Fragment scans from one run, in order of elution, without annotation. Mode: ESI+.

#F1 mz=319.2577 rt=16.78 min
m/z = 181.026 258.965 319.254 319.259
RelativeIntensity = 0.07 0.07 0.50 1.00

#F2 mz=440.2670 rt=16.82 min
m/z = 113.131 113.135 180.980 198.985 311.114 423.234 423.240 423.251 440.266 440.272
RelativeIntensity = 0.14 0.21 0.14 0.28 0.37 0.28 0.37 0.37 0.93 1.00

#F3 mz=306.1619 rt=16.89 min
m/z = 171.130 289.267 306.157 306.162
RelativeIntensity = 0.05 0.05 0.98 1.00

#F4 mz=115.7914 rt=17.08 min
m/z = 72.082 74.099
RelativeIntensity = 0.06 1.00

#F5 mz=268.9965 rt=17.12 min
m/z = 104.989 104.993 186.990 186.994 187.000 187.031 192.059 251.967 268.996
RelativeIntensity = 0.16 0.58 0.50 0.33 0.41 0.16 0.16 0.25 1.00

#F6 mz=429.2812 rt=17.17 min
m/z = 59.062 59.073 313.159 429.275 429.284
RelativeIntensity = 0.16 0.16 0.16 0.91 1.00

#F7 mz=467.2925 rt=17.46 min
m/z = 409.177 467.294
RelativeIntensity = 0.17 1.00

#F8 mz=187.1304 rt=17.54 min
m/z = 104.989 104.996 127.955 145.097 169.965 169.969 187.127
RelativeIntensity = 0.27 0.18 0.18 0.23 0.77 0.50 1.00

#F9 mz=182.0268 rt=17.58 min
m/z = 91.056 121.957 123.968 139.965 139.970 141.000 163.962 163.968 163.973 182.025
RelativeIntensity = 0.20 0.60 0.40 0.80 1.00 0.40 0.30 0.90 0.60 0.30

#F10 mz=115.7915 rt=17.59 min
m/z = 72.079 72.084 74.099
RelativeIntensity = 0.05 0.05 1.00

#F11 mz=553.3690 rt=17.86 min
m/z = 509.043 553.366 553.373
RelativeIntensity = 0.15 1.00 0.92

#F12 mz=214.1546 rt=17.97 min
m/z = 57.069 127.084 128.958 131.081 172.144 197.130 214.156
RelativeIntensity = 0.05 0.20 0.10 0.10 0.10 0.30 1.00

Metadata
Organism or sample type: Homo sapiens
Preparation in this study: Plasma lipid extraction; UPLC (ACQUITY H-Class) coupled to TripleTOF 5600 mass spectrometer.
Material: plasma
Study: Comparable plasma lipid changes in patients with high-grade cervical intraepithelial neoplasia and patients with cervical cancer
Tags: Cervical cancer, Lipid metabolism
Repository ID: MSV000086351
